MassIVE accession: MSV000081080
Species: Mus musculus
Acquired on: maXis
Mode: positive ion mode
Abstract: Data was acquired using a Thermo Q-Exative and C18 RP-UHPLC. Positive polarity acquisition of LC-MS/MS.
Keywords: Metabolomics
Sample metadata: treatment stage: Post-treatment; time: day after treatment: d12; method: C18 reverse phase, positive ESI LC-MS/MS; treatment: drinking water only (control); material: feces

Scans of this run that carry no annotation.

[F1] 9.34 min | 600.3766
strong (>30%): 600.3770
medium (5-30%): 447.2862 576.0299 389.2398 564.3568
weak (<5%): 361.1757 419.2159 482.2831 563.3643 380.2332 317.1844 580.7103 569.8503 409.2616 103.0357 117.0870 453.2626 581.3864 329.2395 402.7462 177.1097 184.8867

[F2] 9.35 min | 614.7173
strong (>30%): 614.7161
medium (5-30%): 447.2850 331.2040 117.0882 395.2396 593.0359 533.3314 133.0837 475.2928 461.2713 433.7474 446.7803 337.2041 347.1944 590.7069 611.4014 366.2194 591.0456 435.2466 380.2338 432.2598 505.3224

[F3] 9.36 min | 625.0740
strong (>30%): 625.0712
medium (5-30%): 622.0187 623.0212
weak (<5%): 133.0824 563.3760 389.2460 447.2861 622.3834 157.1195 455.9833 363.1864 537.3127 623.3663 305.1539 432.2578 89.0611 421.2360 175.1301 313.1918 505.3297 540.0013 551.3318

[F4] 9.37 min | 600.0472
strong (>30%): 600.0457
medium (5-30%): 361.2160 477.2678 576.3725 389.2399 512.3092 419.2489 361.1727 419.2181 366.2199 477.2985 563.3602 233.1701
weak (<5%): 524.3054 435.2459 554.3527 117.0908 408.7495 549.3298 447.2761 371.2272 424.2702

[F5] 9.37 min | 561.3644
strong (>30%): 561.3641
medium (5-30%): 419.2537 255.1526 233.1697 447.2828 117.0868 175.1344 389.2396
weak (<5%): 405.2312 477.2924 275.1402 445.2664 470.2592 447.2406 311.0424 379.2152 453.7788 553.3604 315.1862 389.2066 458.7896 527.3551

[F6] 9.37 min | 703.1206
strong (>30%): 703.1184
weak (<5%): 700.0930 700.4332 419.2499 700.7703 133.0808 695.4598 523.2967 468.7918 681.4398 391.2218 305.1507 405.2344 667.4092 177.1096 683.4292 175.1290 387.2387 639.3890 418.2420 435.2468 504.3129

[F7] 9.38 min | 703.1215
strong (>30%): 703.1216
weak (<5%): 700.0945 505.3171 700.4276 432.2631 313.1862 565.3514 177.1082 654.7496 653.4066 393.2064 579.3632 535.3345 133.0829 144.0734 157.1218 483.7991 117.0907 549.3546 551.3223 570.3522 701.0955

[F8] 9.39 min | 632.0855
strong (>30%): 629.7310 630.0703 610.0638 447.2872 629.3960 313.1910 389.2459 117.0881 483.3001 505.3324 409.2617 367.2133 610.7310 425.2540 595.3628 380.2405 186.1210 599.3732 454.2758 512.3121 570.8683 305.1559

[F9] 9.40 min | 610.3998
strong (>30%): 610.3970
medium (5-30%): 117.0884 389.2448
weak (<5%): 333.1807 361.2099 463.2852 177.1055 319.1667 607.3627 108.0842 345.2018 133.0838 375.2274 504.3115 175.1269 505.3339 391.2229 435.2493 331.1937 490.8016 447.2865 440.2563

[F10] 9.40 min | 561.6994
strong (>30%): 561.6995
medium (5-30%): 419.2581 184.8828 559.3691 453.3023 556.4291 477.2968 438.2920 115.0735 296.1531 342.2087 398.2323 506.3281 380.2157 105.0683 361.6975 393.3677 352.7101 448.3037 117.0914 322.7169 471.2564

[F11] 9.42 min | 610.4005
strong (>30%): 610.3975
weak (<5%): 447.2844 313.1922 377.2110 117.0886 527.3340 549.3518 391.2239 563.3633 497.3066 435.2503 115.0754 133.0824 449.2749 175.1319 431.2694 375.2266 177.1087 319.1690 389.2463 505.3272

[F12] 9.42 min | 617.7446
strong (>30%): 389.2421 117.0892 505.3260 461.2834 447.2879 377.2076 374.2213 409.2641 615.7268 345.2030 490.3035 615.0593 461.7830 563.3732 373.2289 390.2499 331.2023 395.2414 186.1193 432.7667 157.1179 595.3894

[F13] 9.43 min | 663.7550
strong (>30%): 663.7545
medium (5-30%): 639.7518 639.4166 661.1696 417.2560 133.0818 661.4127 660.9208 447.2829 99.0804 117.0907
weak (<5%): 505.3249 497.3083 389.2484 461.2838 175.1318 661.4450 322.2033 186.1183 644.4202 439.2641 468.7962

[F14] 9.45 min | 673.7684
strong (>30%): 673.7668
weak (<5%): 672.1622 671.0726 117.0875 671.9114 345.2002 157.1207 133.0835 670.7407 403.2411 671.4060 593.3687 99.0773 391.2231 672.0818 447.2853 349.1818 410.2458 667.4071 453.2781 521.3104 389.2410

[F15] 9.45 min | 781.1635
strong (>30%): 781.1646
medium (5-30%): 447.2816 505.3242 389.2422 621.4085
weak (<5%): 563.3688 679.4391 175.1306 117.0882 233.1693 157.0983 732.8054 737.4877 440.2535 87.0415 133.0838 215.1582 779.5303 561.3526 177.1076 215.1365 463.2715

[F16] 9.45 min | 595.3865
strong (>30%): 595.3846
weak (<5%): 117.0904 389.2409 447.2895 391.2233 563.3657 592.6831 255.1484 115.0729 175.1284 108.0810 505.3214 313.1911 388.2242 347.1988 503.3120 592.1111 87.0449 331.2052 565.3422 233.1688 390.2551

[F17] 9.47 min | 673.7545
strong (>30%): 673.7537
weak (<5%): 671.9073 115.0706 671.3971 175.1254 670.7335 665.4128 87.0430 447.2699 565.3383 403.2296 671.0688 593.3733 89.0575 361.2050 377.2019 503.2987 417.2398 177.1063 672.1556 425.7558 526.3184

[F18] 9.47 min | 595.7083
strong (>30%): 595.7081
weak (<5%): 447.2754 389.2365 108.0803 505.3153 331.1967 579.3488 342.7104 563.3528 463.2736 157.1172 117.0844 448.2773 115.0710 244.1572 561.3345 186.1120 475.2863 592.6846 402.2290 289.1600 380.2308

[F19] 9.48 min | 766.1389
strong (>30%): 766.1409
weak (<5%): 108.0824 117.0878 115.0698 157.1163 99.0792 708.1235 712.4261 166.0801 188.0969 764.4895 712.0920 144.0710 363.1808 233.1662 175.1263 762.1334 360.1944 717.7769 712.7671 585.3438 463.2712

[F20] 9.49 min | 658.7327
strong (>30%): 658.7319
weak (<5%): 117.0830 175.1225 389.2255 610.3753 133.0783 421.2165 639.3607 656.3766 380.2205 651.4013 331.1891 656.0472 638.8755 417.2380 593.3555 375.2168 565.3245 621.3876 191.1152 407.2040 349.1623

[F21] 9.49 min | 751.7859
strong (>30%): 751.7859
weak (<5%): 144.0708 133.0764 117.0852 697.4100 703.4185 115.0675 527.3099 417.7469 447.2508 323.1752 178.1064 698.0815 468.2757 727.4009 483.2754 505.2899 579.3418 702.7458 703.0891 99.0745 461.7701

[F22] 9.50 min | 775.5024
strong (>30%): 389.2286 447.2661 563.3420 117.0843 505.3053 621.3839 737.4577 751.4516 751.7838 175.1219 679.4200 233.1608 186.1113 331.1884 448.2679 680.4255 390.2321 503.2870 752.1232 506.3084 157.1129 445.2558

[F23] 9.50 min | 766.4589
strong (>30%): 766.4617
weak (<5%): 117.0839 722.4347 763.4498 188.0899 175.1212 144.0668 673.3957 108.0795 711.7780 397.7033 157.1128 706.7679 722.1043 720.0703 707.4314 419.2404 719.4161 233.1632 484.2617 115.0696 722.7614

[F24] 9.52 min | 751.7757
strong (>30%): 751.7747
weak (<5%): 697.4001 133.0772 166.0804 593.3425 188.0875 447.2505 99.0747 708.0919 465.2340 707.4160 440.2437 683.3940 89.0549 210.1037 469.7506 491.2878 709.4154 144.0654 397.2185 723.4399 695.4166

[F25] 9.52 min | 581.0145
strong (>30%): 581.0137
weak (<5%): 505.3009 447.2589 579.3092 389.2261 99.0757 563.3469 233.1538 313.1758 371.2129 477.2636 175.1210 395.2184 366.2057 331.1808 395.7245

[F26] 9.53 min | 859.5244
strong (>30%): 859.5261
weak (<5%): 447.2571 767.4590 505.2956 186.1103 117.0827 621.3837 814.8146 563.3295 273.1699 607.3572 651.3779 389.2211 361.1945 787.4780 593.3485 737.4501 175.1202 205.1237 375.2124 855.9996 419.2356

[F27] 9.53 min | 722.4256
strong (>30%): 722.4272
weak (<5%): 673.7282 719.3977 674.0682 719.7372 117.0829 673.3969 388.2153 720.0765 418.7173 333.1657 521.2900 363.1714 157.1102 720.7345 507.2815 410.2223 720.4036 461.7601 381.2067 479.2496 175.1219

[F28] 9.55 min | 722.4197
strong (>30%): 722.4201
weak (<5%): 674.0554 719.4003 177.0968 720.4045 405.2123 719.7256 446.2460 133.0752 468.2621 454.2394 593.3382 117.0806 623.3442 491.2828 667.7332 673.3929 410.2319 349.1534 418.2175 439.2472 463.2503

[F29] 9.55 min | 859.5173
strong (>30%): 859.5168
weak (<5%): 814.7998 815.1342 389.2154 157.1071 815.4659 535.3005 172.0938 99.0717 186.1093 477.2673 651.3773 800.1103 723.4301 801.1406 215.1241 362.1941 795.4955 117.0833 419.2247 563.3398 175.1192

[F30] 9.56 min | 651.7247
strong (>30%): 389.2188 447.2567 363.1676 629.6965 421.2053 175.1187 648.7025 512.2822 649.0516 117.0828 380.2096 396.2100 541.8038 483.2669 563.3257 313.1725 133.0755 537.2823 454.7511 390.2161 422.2046 367.1843

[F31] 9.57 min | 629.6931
strong (>30%): 629.6909
medium (5-30%): 628.0906 627.8438
weak (<5%): 447.2505 117.0787 505.2825 391.1931 389.2099 621.3571 491.2749 563.3178 377.1766 175.1139 497.2713 402.2224 375.1986 433.2333 380.2057 331.1748 157.1050 103.0641 133.0728

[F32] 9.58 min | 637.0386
strong (>30%): 634.3522 389.2143 447.2508 563.3207 432.2252 621.3557 133.0737 403.2078 635.3535 371.2043 461.7462 461.2432 549.2962 505.2886 345.1716 438.2430 404.2140 313.1674 609.3206 634.0216 548.3034 331.1751

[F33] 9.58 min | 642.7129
strong (>30%): 447.2498 505.2870 639.3557 389.2114 331.1767 639.6812 117.0785 319.1399 403.2112 255.1290 377.1769 461.2448 175.1140 640.0248 438.2466 490.7656 563.3223 438.7463 435.2133 519.2833 609.3168 118.0804

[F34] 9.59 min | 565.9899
strong (>30%): 565.9886
medium (5-30%): 447.2488
weak (<5%): 99.0732 448.2516 117.0809 505.2871 402.2169 432.2334 317.1629 433.2399 371.2032 90.9666 431.7334 431.0772 484.9032 226.9255 313.1729 421.8732 375.2013 468.2354 219.1332 489.2704

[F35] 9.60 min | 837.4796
strong (>30%): 837.4799
weak (<5%): 186.0988 785.7564 447.2412 815.1061 786.0826 491.2639 115.0614 389.2035 785.4196 723.4025 467.2557 563.3169 665.3651 157.0836 117.0776 157.1087 505.2796 244.1378 679.3756 815.7791 814.7661

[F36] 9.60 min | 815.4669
strong (>30%): 815.4673
weak (<5%): 621.3502 447.2439 175.1113 505.2789 389.2060 563.3113 771.0930 770.7513 737.4172 679.3881 795.4503 233.1506 331.1741 117.0764 735.4094 99.0676 186.1030 813.9265 771.4210 796.4586 738.4234

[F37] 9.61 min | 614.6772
strong (>30%): 614.6748
weak (<5%): 447.2414 417.2172 117.0789 446.2369 389.2055 391.1831 233.1497 612.3570 331.1730 388.1988 563.3121 503.2712 564.3156 350.1723 409.2205 89.0527 108.0725 175.1135 561.2932 433.2199 491.2689

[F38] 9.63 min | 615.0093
strong (>30%): 615.0083
weak (<5%): 447.2392 389.2033 108.0728 99.0699 417.2213 563.3107 505.2800 475.2459 463.2359 433.2204 115.0605 448.2375 175.1139 405.2010 579.3004 446.2313 330.1662 504.2627 612.8113 388.2059 331.1708

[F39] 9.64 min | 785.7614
strong (>30%): 785.7623
weak (<5%): 87.0359 133.0723 99.0692 144.0552 476.2303 739.3976 737.4074 469.2304 533.2894 707.7209 731.7153 732.0724 476.7415 166.0708 89.0496 108.0754 493.2419 353.1555 722.0490 737.0610 726.4181

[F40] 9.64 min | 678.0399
strong (>30%): 678.0386
medium (5-30%): 675.6072
weak (<5%): 675.3569 675.8603 117.0787 405.1989 629.6763 133.0701 630.0078 629.3445 419.2117 676.1078 381.1877 630.3461 115.0641 475.2457 99.0696 593.3173 435.2094 330.1676 463.2338 579.3072

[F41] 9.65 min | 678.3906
strong (>30%): 678.3891
weak (<5%): 675.6251 675.8779 675.7043 389.2110 676.3719 630.0284 435.2117 359.1932 675.3824 439.2355 424.7382 629.6898 117.0805 447.2483 361.1821 421.2027 505.2872 637.3607 133.0737 475.2617 391.1935

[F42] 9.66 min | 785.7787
strong (>30%): 785.7808
weak (<5%): 741.7562 742.0948 484.2491 731.7432 133.0733 726.0855 89.0515 637.3598 782.7396 732.0820 331.1642 175.1169 210.1023 371.1941 708.3883 441.2259 533.2754 737.4173 432.7363 731.4079 737.0698

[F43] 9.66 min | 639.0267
strong (>30%): 639.0248
medium (5-30%): 614.6851 615.0234 447.2523 615.3445 432.2260 637.3717 636.8680
weak (<5%): 389.2153 117.0790 371.2060 361.1476 331.1787 380.2055 619.6836 621.3658 388.2057 482.2446 563.3197 351.1840 606.3384 519.2791

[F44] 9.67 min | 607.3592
strong (>30%): 389.2101 505.2843 447.2518 504.2784 117.0793 417.2261 563.3263 359.6919 487.2829 313.1651 380.2101 400.7248 347.1732 605.8331 405.2113 605.6862 467.2603 388.2093 175.1162 506.2896 331.1742 87.0342

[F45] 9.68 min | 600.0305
strong (>30%): 600.0300
weak (<5%): 117.0829 447.2646 505.2976 389.2245 593.3476 361.1956 380.2194 405.2224 563.3430 511.2968 463.2538 103.0702 424.2402 347.1835 597.6594 371.2146 419.2321 535.3062 331.1862 157.1114 482.2780

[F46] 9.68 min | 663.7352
strong (>30%): 663.7339
weak (<5%): 117.0832 661.0464 405.2206 175.1212 319.1595 475.2758 133.0777 651.3906 157.1129 446.2603 482.2793 389.2239 435.2292 366.2052 460.2699 305.1349 419.2295 615.0345 644.3867 453.2629 388.2125

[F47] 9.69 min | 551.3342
strong (>30%): 551.3328
medium (5-30%): 438.2611 389.2259 447.2927
weak (<5%): 539.7501 390.2332 496.3039 505.2931 331.1896 277.2048 184.8758 447.2626 87.0391 389.2623 507.2469 99.0710 212.1899 261.1888 496.2176

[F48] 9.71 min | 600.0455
strong (>30%): 600.0447
weak (<5%): 447.2761 563.3541 117.0882 593.3629 389.2354 505.3124 477.2845 535.3140 419.2490 361.2026 390.2387 564.3623 448.2822 366.2219 331.1919 395.2331 489.2856 108.0803 342.2053 380.2284 459.2694

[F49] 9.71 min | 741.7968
strong (>30%): 741.7978
weak (<5%): 117.0860 693.1025 693.7702 389.2250 693.4355 739.1066 99.0780 497.2938 667.4009 739.4550 419.2437 177.1039 697.4164 534.3160 175.1266 593.3694 738.1309 347.1868 418.2290 739.7853 563.3214

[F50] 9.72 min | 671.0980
strong (>30%): 389.2362 425.2432 505.3136 447.2762 563.3520 363.1879 454.2616 367.7050 512.3047 649.0768 115.0718 177.1042 313.1815 669.0745 157.0955 89.0552 117.0879 133.0808 467.2868 396.2299 461.2694 595.3389

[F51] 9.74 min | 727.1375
strong (>30%): 727.1381
weak (<5%): 678.7734 417.2538 133.0839 391.2185 672.7573 396.2324 347.1956 595.3602 678.1088 725.4523 175.1283 463.2699 678.4464 475.2943 667.4111 461.2812 724.1248 405.2409 419.2536 477.2929 679.1071

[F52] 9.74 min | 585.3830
strong (>30%): 585.3815
weak (<5%): 447.2815 583.8644 117.0887 419.2530 409.2662 344.2062 505.3256 431.2708 233.1715 389.2448 563.3632 506.3212 546.3658 332.2078 373.2262 438.2731 460.7901 159.1348 564.3744 487.3147

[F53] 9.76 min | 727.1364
strong (>30%): 727.1367
weak (<5%): 678.4353 678.7770 724.4523 695.4387 115.0725 723.4734 117.0887 417.2476 391.2207 454.2680 548.3453 709.4496 724.7811 175.1326 497.8044 507.3007 395.2451 468.2797 549.3578 681.4255 419.2517

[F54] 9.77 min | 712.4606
strong (>30%): 712.4608
weak (<5%): 664.0958 663.7572 710.1011 710.4573 439.2676 507.3062 709.4324 692.7714 403.2428 391.2205 255.1489 417.2581 410.2418 449.2643 405.2333 177.1098 432.7646 89.0583 709.7730 175.1297 453.2867

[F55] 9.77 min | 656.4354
strong (>30%): 634.4169 447.2833 432.2615 461.2805 403.2388 389.2433 490.3019 380.2371 519.3231 377.2060 117.0888 374.2165 133.0822 505.3251 654.0903 319.1636 563.3654 634.7467 634.0795 345.2001 506.3225 653.4122

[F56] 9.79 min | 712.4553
strong (>30%): 712.4561
weak (<5%): 710.2081 133.0817 177.1078 117.0876 446.2690 667.4137 606.3817 521.3151 433.2627 432.2548 709.9578 419.2471 395.2360 664.0947 381.2195 663.7503 432.7462 463.2728 695.4357 477.2913 403.2293

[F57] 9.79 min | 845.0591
strong (>30%): 845.0615
weak (<5%): 843.5458 790.1659 790.5006 563.3599 447.2796 389.2404 791.1654 505.3191 621.4023 790.8369 737.4866 679.4449 117.0878 842.2264 157.0976 841.8838 233.1692 842.5633 331.1986 448.2828 175.1271

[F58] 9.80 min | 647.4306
strong (>30%): 447.2814 505.3202 449.2597 644.0706 313.1928 563.3600 643.7428 468.2859 621.4029 389.2406 439.2635 117.0874 352.2023 644.4103 410.2488 497.3033 381.2263 333.1765 175.1262 409.2533 233.1662 526.3269

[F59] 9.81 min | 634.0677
strong (>30%): 634.0676
weak (<5%): 447.2759 563.3558 631.3840 389.2359 446.2675 117.0863 621.3939 631.8849 463.2681 409.2490 391.2227 521.3145 506.3218 371.2243 429.2661 331.1959 157.1153 417.2462 438.2700 504.3044 342.2084

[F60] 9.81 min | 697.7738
strong (>30%): 697.7733
weak (<5%): 117.0865 649.4009 449.2540 424.2532 695.4292 410.7447 649.0727 391.2153 563.3505 395.2314 475.2841 482.2913 491.3017 579.3421 439.2596 505.3094 439.7672 695.0761 447.2761 477.2851 649.7521

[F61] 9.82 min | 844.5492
strong (>30%): 844.5496
weak (<5%): 790.4903 790.1597 389.2369 621.3930 505.3178 790.8258 175.1244 447.2754 563.3542 842.2147 841.8790 679.4330 564.3598 186.1170 841.5427 738.4766 117.0863 842.5511 737.4738 448.2808 791.1597

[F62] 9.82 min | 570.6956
strong (>30%): 570.6960
medium (5-30%): 447.2779
weak (<5%): 505.3148 389.2333 563.3561 409.2529 108.0834 467.7968 313.1862 233.1705 351.2010 438.2774 331.1996 551.3864 317.1623 184.8819 448.2740 564.3569

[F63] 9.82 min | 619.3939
strong (>30%): 619.3918
weak (<5%): 539.9848 389.2357 505.3167 424.2556 405.2315 563.3555 447.2768 477.2834 313.1873 419.2427 186.1142 593.3646 477.9715 395.2334 506.3175 108.0844 579.3405 482.2917 429.2668 453.2788 117.0846
